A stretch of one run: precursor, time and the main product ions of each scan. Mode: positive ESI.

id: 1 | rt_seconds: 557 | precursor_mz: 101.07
101.071,100.0 101.035,66.9 101.108,39.1 101.079,21.4

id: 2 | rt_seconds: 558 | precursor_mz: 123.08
123.079,100.0 104.209,1.9

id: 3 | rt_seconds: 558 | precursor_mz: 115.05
115.050,100.0 112.995,6.4

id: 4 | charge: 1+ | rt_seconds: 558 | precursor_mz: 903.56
607.252,100.0 547.227,86.6 546.221,46.5 589.245,33.5 625.267,30.7
575.223,30.1 606.240,25.2 557.217,17.7 531.235,17.2 574.213,14.8
545.221,13.7 501.226,13.3 624.254,13.0 502.236,12.7 579.257,12.3
825.526,10.8 519.236,10.7 529.220,5.8 503.241,5.7 564.236,5.5
500.220,5.4 565.245,5.3

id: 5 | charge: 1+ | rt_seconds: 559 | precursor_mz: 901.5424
545.218,100.0 605.239,48.1 573.212,29.3 529.222,17.4 499.212,9.4
517.224,8.0 623.253,7.0 562.215,6.6 555.203,6.6 622.237,5.6
563.225,5.3 901.553,3.5 527.206,3.4 473.196,2.7 518.224,2.5
535.232,2.5 577.246,2.4 595.249,2.3 602.522,2.3 873.546,1.2
501.225,1.1 109.101,1.1

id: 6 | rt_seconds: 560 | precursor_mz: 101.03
101.071,100.0 101.035,69.8 101.108,38.4 101.079,23.6

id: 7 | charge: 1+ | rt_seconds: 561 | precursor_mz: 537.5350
282.279,100.0 281.295,24.1 299.305,13.4 310.309,1.0

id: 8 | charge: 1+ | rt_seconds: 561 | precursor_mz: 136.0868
136.087,100.0 109.076,32.0 119.060,8.3 109.011,1.7 121.064,1.4
107.061,1.2 121.088,1.0

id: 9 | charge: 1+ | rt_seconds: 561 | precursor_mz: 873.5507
535.233,100.0 595.254,99.2 594.246,30.9 567.259,3.5 534.222,3.5
873.542,3.0 461.195,2.8 462.202,2.4 562.217,2.2 845.555,1.9
521.218,1.5 494.230,1.5 563.225,1.4 522.221,1.3 507.237,1.3
463.209,1.2

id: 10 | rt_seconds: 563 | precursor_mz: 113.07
113.107,100.0 113.090,81.1 113.071,50.6 113.060,13.6 113.084,12.1

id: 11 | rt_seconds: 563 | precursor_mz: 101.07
101.071,100.0 101.035,63.8 101.108,39.5 101.079,24.1

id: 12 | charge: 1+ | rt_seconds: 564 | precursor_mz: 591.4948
591.493,100.0 313.271,25.5 195.099,24.6 209.116,9.9 479.105,7.1
513.730,6.8 152.112,5.5

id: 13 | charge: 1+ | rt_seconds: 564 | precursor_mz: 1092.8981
229.001,100.0 601.486,88.8 769.674,58.2 171.014,32.4 281.106,30.3
213.006,28.2 214.986,26.9 197.012,13.3 267.090,11.9 247.012,11.4
435.275,11.1 232.996,10.3 325.078,8.9 493.273,8.6 268.978,8.6
283.084,8.6 254.962,8.1 391.308,7.9 117.091,7.5 960.592,7.2
369.939,6.5 270.995,6.2

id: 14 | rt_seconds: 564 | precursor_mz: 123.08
123.079,100.0 105.123,2.1

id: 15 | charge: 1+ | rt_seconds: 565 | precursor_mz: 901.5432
545.218,100.0 605.239,78.0 623.249,68.0 563.228,39.7 573.213,39.3
517.223,33.6 622.239,31.6 562.218,23.4 595.256,16.2 577.239,14.1
535.234,13.7 529.220,11.9 564.231,11.4 873.551,11.2 621.232,9.3
561.211,8.6 518.223,8.1 499.211,7.8 591.226,7.6 550.216,7.6
594.242,7.4 549.213,6.8

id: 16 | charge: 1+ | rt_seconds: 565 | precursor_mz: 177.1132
137.082,100.0 138.102,8.8 162.103,4.9 120.056,4.6 136.087,4.6
110.071,3.0 155.975,2.6 161.082,1.7 121.077,1.3 111.092,1.3

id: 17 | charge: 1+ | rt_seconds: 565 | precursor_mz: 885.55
547.233,100.0 607.254,59.2 606.246,25.5 579.259,17.9 885.549,12.7
825.530,9.2 857.557,5.7 546.221,5.1 519.239,4.3 533.215,3.1
545.219,2.6 548.235,2.4 473.194,2.2 534.222,1.9 605.237,1.9
475.211,1.8 474.203,1.8 574.217,1.5 575.219,1.3 531.236,1.2
578.254,1.2 506.231,1.0

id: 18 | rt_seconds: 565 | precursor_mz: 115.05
115.095,100.0 115.050,66.9 115.087,35.4 115.123,25.5 115.076,23.6

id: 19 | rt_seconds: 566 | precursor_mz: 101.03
101.071,100.0 101.035,68.5 101.108,38.5 101.079,19.9

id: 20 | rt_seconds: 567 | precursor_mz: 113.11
113.107,100.0 113.090,90.1 113.071,67.2 113.084,15.7 113.060,10.1

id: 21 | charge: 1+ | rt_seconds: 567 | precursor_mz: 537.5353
282.279,100.0 281.295,22.7 299.305,12.8

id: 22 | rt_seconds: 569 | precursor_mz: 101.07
101.071,100.0 101.035,64.3 101.108,40.4 101.079,19.4

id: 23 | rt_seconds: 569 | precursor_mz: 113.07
113.107,100.0 113.091,72.9 113.071,39.8 113.084,12.8 113.060,6.8

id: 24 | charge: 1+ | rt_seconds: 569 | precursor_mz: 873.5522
595.254,100.0 535.233,66.2 594.246,20.7 567.257,2.1 521.218,2.0
461.195,1.3 405.309,1.2 187.185,1.1 222.824,1.0

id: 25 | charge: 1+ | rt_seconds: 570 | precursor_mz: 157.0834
115.964,100.0 157.084,54.6 133.974,16.4 139.111,4.8 111.074,4.3
111.081,2.7 138.986,2.6 149.822,2.5 111.092,2.5

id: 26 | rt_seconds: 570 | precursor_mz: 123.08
123.079,100.0 123.092,75.0 123.067,13.3 123.117,9.8

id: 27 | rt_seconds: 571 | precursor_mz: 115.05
115.095,100.0 115.050,58.0 115.087,28.2 115.123,16.5 115.076,16.5

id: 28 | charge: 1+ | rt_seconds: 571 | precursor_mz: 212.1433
212.143,100.0 181.101,28.5 120.081,24.4 171.099,6.1 170.190,6.0

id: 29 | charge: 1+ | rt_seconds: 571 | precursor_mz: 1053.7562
1053.755,100.0 759.537,55.9 797.513,20.8 773.512,3.1 497.668,2.0
317.211,1.9 175.090,1.6 197.167,1.5 497.744,1.4 169.187,1.2
166.084,1.2

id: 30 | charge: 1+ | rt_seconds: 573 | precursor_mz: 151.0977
151.098,100.0 111.079,66.3 110.072,46.3 124.087,12.1 134.071,10.5
107.086,9.6 109.076,6.9 109.065,2.9 109.101,2.6 133.101,2.6
107.061,2.6 105.070,2.5 123.080,1.9 123.117,0.9

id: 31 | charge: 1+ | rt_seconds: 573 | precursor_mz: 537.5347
282.279,100.0 281.295,22.2 299.305,12.8 121.101,2.2 119.086,1.6
300.062,1.3 159.116,1.3 133.101,1.2 105.070,1.0

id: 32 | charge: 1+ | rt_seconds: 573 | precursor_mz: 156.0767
110.071,100.0 139.074,19.3 114.066,13.2 156.079,7.9 139.123,1.9

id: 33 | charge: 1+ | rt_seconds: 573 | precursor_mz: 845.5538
517.259,100.0 603.295,59.8 447.217,22.1 461.233,21.9 462.242,16.4
535.268,9.6 548.281,8.7 567.245,6.8 566.246,5.1 577.275,3.0
473.234,2.7 828.550,2.4 602.290,2.3 505.221,1.8 126.993,1.6
549.253,1.6 489.268,1.5 433.236,1.4 539.408,1.4

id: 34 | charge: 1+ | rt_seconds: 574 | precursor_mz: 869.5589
593.275,100.0 533.255,70.2 592.267,53.5 869.550,6.0 459.217,4.3
520.244,1.8 519.237,1.7 492.252,1.6 460.220,1.3 363.972,1.3
484.307,1.2 558.958,1.2 403.154,1.1 512.056,1.1 161.884,1.1
338.234,1.1 223.153,1.0

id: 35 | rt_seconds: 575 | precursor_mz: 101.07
101.071,100.0 101.035,64.5 101.108,38.2 101.079,22.1 101.061,12.5

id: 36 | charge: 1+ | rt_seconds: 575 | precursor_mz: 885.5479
547.233,100.0 607.254,55.6 606.245,22.7 579.258,13.7 519.239,6.9
546.222,6.4 857.554,6.0 545.216,3.9 797.539,3.5 534.223,3.1
548.238,3.0 605.241,2.6 473.196,2.6 474.204,2.6 475.212,2.4
533.219,2.4 561.250,2.3 589.239,1.9 609.269,1.8 885.547,1.7
531.235,1.0

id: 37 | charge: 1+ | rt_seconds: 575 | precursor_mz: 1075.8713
229.001,100.0 601.484,52.4 213.006,30.2 214.985,29.3 1007.708,26.3
247.012,25.3 769.671,22.2 171.014,21.0 197.012,20.1 281.105,18.7
232.996,17.8 325.076,17.0 267.090,14.8 727.474,14.6 283.084,12.6
239.114,12.5 435.278,11.7 254.999,7.4 240.982,7.3 433.299,6.9
198.991,6.4 297.099,6.3

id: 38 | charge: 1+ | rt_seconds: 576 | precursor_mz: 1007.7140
1007.714,100.0 727.474,60.9 755.506,34.4 477.282,3.7 437.250,2.8
419.239,1.8 309.241,1.6 235.205,1.4 123.116,1.3 611.467,1.2
121.100,1.0 147.116,1.0 135.116,1.0

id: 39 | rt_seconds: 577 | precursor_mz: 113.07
113.107,100.0 113.090,81.9 113.071,64.6 113.084,16.5 113.060,14.0

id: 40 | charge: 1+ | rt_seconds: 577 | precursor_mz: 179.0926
137.082,100.0 179.093,21.8 138.102,7.7 162.102,5.4 136.087,4.8
120.055,4.2 110.071,4.1 121.075,1.8 155.974,1.7 111.092,1.4
138.066,1.3 161.133,1.2 161.082,1.2 109.076,1.1

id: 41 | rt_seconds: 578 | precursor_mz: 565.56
282.279,100.0 310.310,95.9 309.326,25.8 281.295,23.8 327.337,16.3
299.305,12.9 311.221,1.0

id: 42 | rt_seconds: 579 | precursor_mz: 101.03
101.071,100.0 101.035,61.0 101.108,36.3 101.079,22.2

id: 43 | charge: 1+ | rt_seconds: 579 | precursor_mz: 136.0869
136.087,100.0 109.076,32.3 119.061,8.2 109.011,1.6 121.064,1.5
107.060,1.2 108.089,1.1

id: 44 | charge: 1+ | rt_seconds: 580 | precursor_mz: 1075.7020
1007.714,100.0 727.474,36.6 755.506,20.5 229.001,19.2 601.481,11.4
213.006,6.3 281.106,5.7 214.986,5.3 769.672,5.1 247.012,4.4
197.012,4.3 171.014,4.2 325.077,4.1 254.962,3.1 198.990,3.0
232.996,2.8 297.100,1.8 283.086,1.8 254.999,1.7 240.984,1.7
493.264,1.6 299.077,1.4

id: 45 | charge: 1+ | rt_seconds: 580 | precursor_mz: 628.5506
355.284,100.0 383.315,67.2 523.471,41.0 211.205,28.6 109.102,27.1
239.236,17.5 123.117,13.0 137.133,11.2 111.117,8.8 327.253,4.4
309.278,3.8 199.185,2.8 513.815,2.8 221.228,2.6 125.132,2.6
239.846,2.5 114.995,2.4 106.138,2.2 122.924,2.0

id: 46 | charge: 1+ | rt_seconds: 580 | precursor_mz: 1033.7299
1033.730,100.0 753.490,47.0 781.522,22.7 755.505,20.9 783.537,6.4
309.241,1.1 123.117,1.1 337.274,1.1 263.236,0.9 121.102,0.8
109.102,0.8 305.210,0.7 874.016,0.7 831.103,0.6 129.013,0.6
135.117,0.6 119.000,0.6

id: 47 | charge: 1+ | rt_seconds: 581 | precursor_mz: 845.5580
567.259,100.0 549.249,92.1 523.270,61.8 539.263,42.5 566.249,27.4
827.542,19.8 537.247,11.0 538.258,9.6 449.234,9.4 521.253,8.9
495.277,8.6 477.264,8.1 845.552,7.9 522.263,3.7 603.292,3.1
550.257,2.9 517.259,2.9 476.217,2.5 503.243,2.4 552.737,2.1
548.245,2.1 772.855,2.0

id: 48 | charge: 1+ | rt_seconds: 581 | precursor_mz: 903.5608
581.275,100.0 565.243,41.1 625.264,36.8 580.266,12.4 503.244,11.9
607.257,10.7 624.257,9.2 521.257,8.5 523.234,8.2 507.239,6.6
593.238,6.1 547.231,5.4 494.266,5.0 549.248,2.9 538.252,2.8
524.240,2.0 859.570,1.9 491.209,1.8 579.252,1.6 476.253,1.6
409.209,1.4 508.249,1.3

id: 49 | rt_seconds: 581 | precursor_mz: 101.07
101.071,100.0 101.035,62.2 101.108,32.6 101.079,19.6

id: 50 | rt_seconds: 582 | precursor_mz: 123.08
123.080,100.0 123.092,95.8 123.067,15.8 123.117,12.3

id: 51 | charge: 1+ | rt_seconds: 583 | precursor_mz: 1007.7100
1007.714,100.0 727.474,46.0 755.507,25.2 729.489,12.2 753.486,7.2
477.281,3.5 757.521,2.9 437.251,2.4 309.243,1.4 419.242,1.2
135.117,0.9 725.464,0.8 133.101,0.8 123.117,0.8 484.423,0.8
235.206,0.6 518.479,0.6 109.102,0.6 467.405,0.6 201.845,0.6

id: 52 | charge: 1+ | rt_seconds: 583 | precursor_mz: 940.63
662.333,100.0 561.249,93.0 661.325,33.0 560.241,24.2 940.629,18.7
517.260,16.6 602.312,16.6 839.544,11.9 533.255,5.9 630.305,3.5
589.304,3.4 515.245,3.4 601.302,3.0 516.250,2.8 593.274,2.7
574.285,2.6 588.297,2.6 645.306,2.3 486.240,2.2 811.549,2.2
529.283,2.2 558.323,2.0

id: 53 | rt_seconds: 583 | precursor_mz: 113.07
113.107,100.0 113.090,75.4 113.071,55.3 113.060,13.5 113.084,11.2

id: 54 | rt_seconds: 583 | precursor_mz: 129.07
112.095,100.0 111.092,9.5 111.081,6.2 101.071,4.1

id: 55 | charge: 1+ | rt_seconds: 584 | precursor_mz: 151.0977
151.098,100.0 111.079,75.2 110.072,46.4 124.087,14.8 134.071,10.9
107.086,9.9 109.076,9.7 109.101,3.3 109.065,2.4 105.070,1.9
123.080,1.2 123.117,1.2 133.101,1.1 107.061,1.0 133.064,0.9

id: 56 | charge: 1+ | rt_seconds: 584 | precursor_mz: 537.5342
282.279,100.0 281.295,22.4 299.305,12.8 299.062,1.0

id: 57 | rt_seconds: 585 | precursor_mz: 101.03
101.071,100.0 101.035,69.2 101.108,34.7 101.079,17.6

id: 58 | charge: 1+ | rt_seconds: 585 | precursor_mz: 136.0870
136.087,100.0 109.076,28.6 119.060,7.8 107.061,3.3 109.011,1.6
121.064,1.0

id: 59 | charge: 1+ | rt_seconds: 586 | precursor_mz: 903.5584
538.257,100.0 565.244,90.1 537.249,60.2 625.265,49.4 503.243,48.5
607.254,34.9 521.254,31.7 581.275,25.0 547.233,15.7 606.247,15.6
566.250,8.4 493.259,8.1 579.258,7.2 520.246,5.8 885.552,5.5
465.227,5.2 494.268,4.9 816.556,4.3 477.269,3.8 504.249,3.7
466.234,3.2 799.550,3.1

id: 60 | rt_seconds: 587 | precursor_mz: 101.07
101.071,100.0 101.035,68.4 101.108,31.6 101.079,20.1

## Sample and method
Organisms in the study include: Homo sapiens, Felis catus
Mass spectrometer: qExactive
Study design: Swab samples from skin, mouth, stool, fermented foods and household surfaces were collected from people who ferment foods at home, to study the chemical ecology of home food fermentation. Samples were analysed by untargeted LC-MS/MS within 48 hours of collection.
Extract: 70% methanol swab extract
Method: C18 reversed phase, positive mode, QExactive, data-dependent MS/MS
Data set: Fermentation Festival Samples GNPS
